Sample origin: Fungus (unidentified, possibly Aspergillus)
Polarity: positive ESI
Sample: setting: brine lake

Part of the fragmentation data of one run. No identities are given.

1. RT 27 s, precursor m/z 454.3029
mz	I(rel)
244.1653	4
330.2142	5
338.1814	5
341.2189	100
342.2214	13
372.1924	5
452.2134	5
454.3026	33

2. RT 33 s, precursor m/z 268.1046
mz	I(rel)
249.0981	8
252.0998	5
252.1434	7
253.1660	17
268.1048	100

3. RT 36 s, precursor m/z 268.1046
mz	I(rel)
249.0972	6
250.0965	5
251.1402	10
253.1702	8
260.8902	5
268.1043	100

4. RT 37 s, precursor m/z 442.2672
mz	I(rel)
244.1295	100
245.1323	14
254.1616	15
279.1356	11
280.1190	24
316.1857	10
324.1906	10
326.1766	12
327.2056	10
329.1843	14
343.1982	16
357.1462	31
358.1495	10
359.1606	24
405.1663	40
425.2513	11
440.2505	12
440.2871	18

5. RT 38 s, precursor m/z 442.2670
mz	I(rel)
244.1296	100
245.1327	14
279.1353	8
280.1190	7
280.1366	5
326.1719	19
327.1691	6
327.2020	6
329.1824	21
341.1835	6
343.1976	11
357.1452	13
358.1487	7
359.1582	13
405.1663	23
406.1693	7
440.2240	5
440.2875	15

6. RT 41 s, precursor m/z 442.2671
mz	I(rel)
244.1294	100
245.1336	9
280.1191	9
326.1720	16
327.1682	8
327.2052	4
329.1850	10
343.1981	6
357.1453	15
358.1424	7
359.1591	6
405.1669	14
406.1688	5
440.2882	7

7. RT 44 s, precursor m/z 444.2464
mz	I(rel)
244.1297	100
245.1327	10
280.1187	6
316.1888	4
326.1714	13
327.1749	4
329.1845	10
357.1460	8
358.1486	4
359.1607	8
405.1664	10
406.1685	7
442.2411	5
442.2780	17
444.2485	5

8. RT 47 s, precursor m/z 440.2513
mz	I(rel)
244.1298	100
245.1334	7
279.1349	9
280.1191	14
304.1762	7
326.1721	35
327.1698	12
329.1835	14
343.1985	13
354.1810	7
357.1446	27
358.1493	8
359.1605	9
405.1668	30
406.1690	11
437.2150	20
437.2498	7
438.2180	8

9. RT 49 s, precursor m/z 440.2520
mz	I(rel)
244.1297	100
245.1327	10
279.1355	10
280.1180	22
281.1224	7
308.1616	8
322.1864	8
326.1711	47
327.1680	15
329.1838	13
343.1987	9
357.1446	32
359.1601	10
405.1669	33
406.1688	10
437.2138	27
438.2224	8
440.2509	12

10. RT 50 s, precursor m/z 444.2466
mz	I(rel)
244.1298	100
245.1332	12
280.1187	7
298.1761	5
326.1714	15
329.1832	12
357.1456	11
358.1495	6
359.1597	8
405.1668	12
406.1709	5
442.2426	6
442.2772	11

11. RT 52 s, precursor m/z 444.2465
mz	I(rel)
244.1297	100
245.1329	13
279.1346	6
280.1182	12
316.1878	5
326.1717	14
327.1728	4
329.1830	13
357.1445	19
359.1609	8
405.1673	15
406.1707	5
442.2411	9
442.2782	12

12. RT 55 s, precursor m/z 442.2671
mz	I(rel)
244.1300	100
245.1331	9
270.1465	5
279.1345	5
280.1188	11
298.1761	5
326.1719	19
327.1693	12
329.1833	18
343.1991	6
357.1452	20
358.1471	6
359.1602	4
405.1659	18
406.1696	4

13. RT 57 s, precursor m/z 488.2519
mz	I(rel)
244.1295	15
244.1663	6
245.1137	5
341.1826	100
342.1853	18
364.1996	13
365.2014	6
484.2407	5
486.3042	6
488.2512	19

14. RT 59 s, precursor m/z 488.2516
mz	I(rel)
244.1295	14
244.1655	5
245.1297	5
341.1824	100
342.1847	20
364.1985	14
365.2011	4
484.2399	4
486.3044	5
488.2506	19

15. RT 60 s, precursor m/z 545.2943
mz	I(rel)
252.0975	8
270.1095	7
285.1558	7
287.1354	8
296.1247	14
298.1764	30
299.1796	6
303.1662	7
313.1517	8
314.1349	23
316.1871	82
317.1905	16
331.1617	78
332.1461	100
333.1482	9
527.2828	34
528.2857	14
543.3192	11

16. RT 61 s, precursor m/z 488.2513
mz	I(rel)
244.1292	14
341.1826	100
342.1849	18
364.1986	9
486.3040	4
488.2510	19

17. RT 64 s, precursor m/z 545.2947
mz	I(rel)
252.0990	8
270.1092	5
285.1555	10
287.1361	9
296.1247	16
298.1763	37
313.1501	8
314.1354	19
316.1874	100
317.1912	18
331.1618	99
332.1459	45
332.1641	21
527.2827	36
528.2862	10
543.2850	6
543.3196	10
545.2935	7

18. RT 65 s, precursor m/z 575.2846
mz	I(rel)
244.1292	14
245.1299	5
314.1352	5
331.1617	47
332.1653	9
342.1831	4
428.2146	100
429.2180	18
470.2408	8
573.2880	7
573.3329	6
575.2836	58

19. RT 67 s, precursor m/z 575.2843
mz	I(rel)
244.1300	10
314.1351	5
314.1711	5
331.1619	43
332.1651	7
342.1824	4
428.2146	100
429.2182	22
470.2403	7
573.2901	5
573.3344	5
575.2834	56

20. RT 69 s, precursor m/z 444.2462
mz	I(rel)
244.1298	100
245.1325	12
326.1718	18
328.1956	6

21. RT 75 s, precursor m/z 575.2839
mz	I(rel)
244.1296	5
314.1716	9
331.1618	42
332.1647	6
428.2149	100
429.2176	17
470.2407	7
575.2837	54

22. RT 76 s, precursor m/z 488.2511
mz	I(rel)
244.1295	12
341.1825	100
342.1849	17
488.2511	18

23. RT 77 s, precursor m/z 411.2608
mz	I(rel)
244.1297	100
261.1244	5
289.1386	4
296.1951	6
306.6827	4
312.1928	28
313.1924	5
323.1967	6
324.2005	26
325.2014	6
353.2071	4
354.2108	7
363.7039	11
372.2223	7

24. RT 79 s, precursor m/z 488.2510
mz	I(rel)
244.1296	12
341.1825	100
342.1850	18
488.2512	19

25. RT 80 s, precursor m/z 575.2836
mz	I(rel)
307.1659	4
314.1714	22
331.1619	42
332.1646	6
363.1778	4
419.7204	4
428.2149	100
429.2177	17
470.2401	7
575.2839	56

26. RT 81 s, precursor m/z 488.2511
mz	I(rel)
244.1296	12
341.1825	100
342.1850	18
488.2512	18

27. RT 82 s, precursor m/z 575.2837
mz	I(rel)
307.1656	6
314.1715	17
331.1619	45
332.1651	5
428.2151	100
429.2179	18
470.2406	7
575.2842	55

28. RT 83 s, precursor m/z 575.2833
mz	I(rel)
307.1655	7
314.1714	13
331.1616	45
332.1645	6
428.2146	100
429.2173	19
470.2400	6
575.2835	57

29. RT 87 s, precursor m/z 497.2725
mz	I(rel)
250.1562	50
261.1238	25
268.1411	33
268.1659	81
300.1561	19
331.1617	46
337.2243	64
340.7086	19
341.2180	22
343.1977	87
344.2002	14
365.2192	37
366.2219	15
383.2038	20
383.2285	15
438.7691	13
455.2613	27
497.2725	100

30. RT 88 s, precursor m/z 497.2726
mz	I(rel)
250.1550	63
251.1556	18
261.1238	23
268.1411	66
268.1654	100
269.1674	23
300.1559	19
331.1614	31
337.2235	60
340.7077	25
341.2166	32
343.1973	95
365.2186	57
383.2025	34
438.7684	25
455.2613	44
495.2602	18
497.2762	81

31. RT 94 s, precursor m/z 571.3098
mz	I(rel)
253.1295	5
314.1705	4
329.1824	22
331.1615	40
342.2026	7
428.2144	100
429.2172	5
470.2401	7

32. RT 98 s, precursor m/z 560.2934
mz	I(rel)
312.1916	9
316.1873	6
326.1705	5
328.1513	6
330.2027	100
331.2057	15
341.1832	6
344.1822	60
345.1852	11
368.1820	10
441.2348	8
557.3286	5
560.2939	7

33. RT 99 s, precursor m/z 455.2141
mz	I(rel)
268.1670	14
286.1767	100
287.1796	12
292.1295	74
309.1451	12
320.1253	20
324.2285	13
326.0840	13
326.1721	13
338.1352	55
339.2029	21
341.1815	20
341.2184	16
343.1984	40
357.2139	16
391.1981	18
409.2106	11
453.2451	11

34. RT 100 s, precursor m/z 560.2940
mz	I(rel)
256.1661	13
263.1062	22
263.1386	13
316.1867	13
326.1706	12
327.1666	16
327.2392	14
328.1689	25
328.1862	11
330.2029	100
331.2054	16
341.1821	28
344.1820	70
345.1847	14
360.1589	16
556.3188	11
557.3305	21
560.2914	15

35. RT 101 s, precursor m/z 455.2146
mz	I(rel)
244.1291	15
281.1139	19
286.1763	50
292.1302	31
324.2282	17
326.0847	16
326.1703	22
338.1361	40
339.2031	38
341.1828	22
341.2175	32
343.1977	100
344.2015	25
345.2231	15
357.2126	29
413.2287	15
430.2564	67
453.2507	15

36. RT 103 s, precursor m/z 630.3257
mz	I(rel)
244.1295	19
245.1326	2
294.1814	1
312.1919	4
318.1663	4
369.1923	3
383.2654	2
387.2029	4
391.1981	17
392.2010	3
393.2499	3
411.2607	18
412.2636	3
484.2558	5
528.3031	3
627.3725	24
628.3754	9
630.3257	100

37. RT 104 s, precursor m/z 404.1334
mz	I(rel)
244.1184	5
250.0949	9
263.1400	10
269.0787	24
288.2037	13
306.1465	5
308.1586	10
319.1660	9
323.1972	56
330.0609	12
341.1505	5
348.0715	10
353.2068	15
371.2190	16
400.2313	13
401.2870	9
402.2853	5
404.1333	100

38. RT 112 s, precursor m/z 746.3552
mz	I(rel)
475.2009	1
488.2868	2
682.3572	25
683.3604	8
684.3622	1
746.3557	100

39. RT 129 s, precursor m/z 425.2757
mz	I(rel)
282.2177	7
310.2128	100
311.2158	10
312.1921	36
326.2075	6
328.2233	6
425.2764	31

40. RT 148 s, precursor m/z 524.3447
mz	I(rel)
261.1238	5
263.1390	9
296.1971	8
310.2128	100
311.2158	18
312.1919	94
313.1946	15
314.1712	5
314.2068	7
326.2075	44
327.2106	9
357.2130	17
360.1918	6
381.2858	15
409.2808	20
410.2839	5
425.2758	8
524.3440	13

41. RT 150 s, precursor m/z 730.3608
mz	I(rel)
244.1659	2
340.1327	1
459.2062	1
484.2771	3
485.2797	1
487.2011	1
488.2872	4
489.2896	1
728.3990	2
730.3609	100

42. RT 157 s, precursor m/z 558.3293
mz	I(rel)
263.1396	17
326.2079	100
327.2113	67
328.2136	9
360.1924	80
361.1955	16

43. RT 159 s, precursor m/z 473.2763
mz	I(rel)
245.1293	6
263.1396	98
264.1424	10
326.2079	32
327.2111	6
342.1834	12
342.2386	4
358.2134	9
360.1922	100
361.1949	24
376.2236	75
377.2278	17
473.2761	27

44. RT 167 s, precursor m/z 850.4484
mz	I(rel)
326.2077	2
349.2239	1
377.2191	1
411.2032	1
440.2507	3
530.2977	6
531.3008	2
593.3449	3
594.3270	1
594.3469	1
606.3248	1
621.3405	17
622.3430	5
623.3459	1
833.4221	1
847.4309	1
848.4225	1
850.4487	100

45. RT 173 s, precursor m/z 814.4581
mz	I(rel)
244.1296	48
245.1325	6
326.2074	8
409.2809	5
436.2447	10
440.2510	100
441.2537	18
451.2917	14
487.2914	9
517.3026	11
535.3132	17
536.3158	6
571.3340	11
652.4043	18
653.4071	6
694.4141	11
760.4252	6
778.4358	8

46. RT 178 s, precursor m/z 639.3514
mz	I(rel)
257.1290	26
258.1320	4
298.1765	3
326.2078	3
349.2235	3
354.1816	3
383.2292	2
395.2296	36
396.2325	6
411.2033	24
412.2060	5
542.2980	9
543.3013	2
621.3405	3
639.3516	100

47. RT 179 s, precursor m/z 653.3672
mz	I(rel)
271.1445	13
272.1473	2
312.1925	4
326.2080	54
327.2111	7
360.1919	3
383.2293	12
384.2316	3
425.2198	3
425.2769	3
439.2928	2
440.2503	2
556.3140	6
649.3346	4
650.3354	2
653.3678	100

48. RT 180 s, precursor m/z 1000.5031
mz	I(rel)
326.2076	7
440.2510	5
594.3261	65
595.3289	16
735.3730	14
736.3760	7
838.4489	100
839.4511	39
840.4534	8
880.4594	23
881.4616	10
964.4813	61
965.4836	23
966.4866	7
982.4924	63
983.4948	21
984.4963	7
1000.5033	72

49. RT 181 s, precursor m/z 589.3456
mz	I(rel)
255.1712	42
263.1393	52
291.1708	22
293.1866	19
311.1967	80
321.1818	22
326.2080	100
328.2226	21
329.2068	18
339.1917	26
344.1825	19
347.2182	42
357.2032	17
360.1923	70
361.1949	18
375.2130	32
469.3028	29
553.3228	19

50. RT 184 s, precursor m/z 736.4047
mz	I(rel)
257.1288	4
326.2079	10
349.2240	5
377.2184	7
411.2028	5
492.2820	4
593.3451	9
594.3486	2
621.3407	40
622.3433	14
623.3453	2
736.4051	100

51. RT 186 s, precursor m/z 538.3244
mz	I(rel)
263.1409	10
275.1765	32
296.1967	7
303.1693	20
308.1954	7
310.2104	11
311.1763	8
312.1913	90
313.1970	9
322.2152	7
324.1922	26
326.2078	100
327.2098	18
328.2235	71
329.2276	13
359.1951	15
360.1981	9
421.2460	14

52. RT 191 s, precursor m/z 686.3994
mz	I(rel)
255.1702	6
311.1967	12
312.1924	100
313.1956	18
326.2076	17
339.1919	12
352.2235	12
409.2814	11
436.2449	25
439.2920	6
451.2923	31
452.2950	9
487.2929	7
517.3030	7
524.3445	6
535.3135	27
536.3165	9
566.3560	11

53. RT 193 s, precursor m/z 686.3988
mz	I(rel)
255.1708	8
311.1973	13
312.1920	100
313.1950	17
321.1806	6
326.2074	26
339.1915	10
352.2229	12
409.2814	9
436.2448	25
439.2918	11
451.2915	32
452.2950	9
487.2906	8
524.3450	7
535.3128	25
536.3156	9
566.3552	14

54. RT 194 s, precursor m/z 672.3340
mz	I(rel)
326.2076	20
347.1328	26
444.1860	20
445.1874	4
529.2753	6
557.2701	24
558.2734	7
669.3599	100
670.3624	37
672.3341	7

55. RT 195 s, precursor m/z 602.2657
mz	I(rel)
245.1292	5
263.1394	7
340.1331	100
341.1360	14
360.1921	46
361.1952	10
459.2065	26
460.2096	8
487.2014	8

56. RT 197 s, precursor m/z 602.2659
mz	I(rel)
245.1293	5
257.0955	4
263.1393	8
312.1379	4
340.1330	100
341.1360	16
360.1922	52
361.1952	11
459.2064	27
460.2095	8
487.2020	8

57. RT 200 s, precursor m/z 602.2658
mz	I(rel)
245.1285	5
257.0963	5
263.1392	9
326.2077	6
340.1330	100
341.1356	18
360.1921	59
361.1949	13
459.2062	28
460.2090	9
487.2009	11
598.3344	4

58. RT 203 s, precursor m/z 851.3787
mz	I(rel)
326.2074	11
423.2241	6
440.2509	100
441.2535	16
509.1855	6
834.3522	7

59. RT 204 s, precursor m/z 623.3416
mz	I(rel)
281.1497	21
282.1521	4
309.1451	10
326.2079	100
327.2115	15
350.1711	4
383.2294	18
395.1923	16
396.1960	6
423.2240	5
440.2498	8
441.2529	4
447.2241	10
540.0060	8
606.3149	16
607.3165	6
623.3406	5

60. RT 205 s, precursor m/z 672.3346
mz	I(rel)
319.1380	6
326.2079	42
327.2107	7
347.1330	68
348.1359	8
383.2292	4
444.1861	59
445.1887	10
529.2755	27
530.2781	6
557.2706	100
558.2734	28
672.3344	42
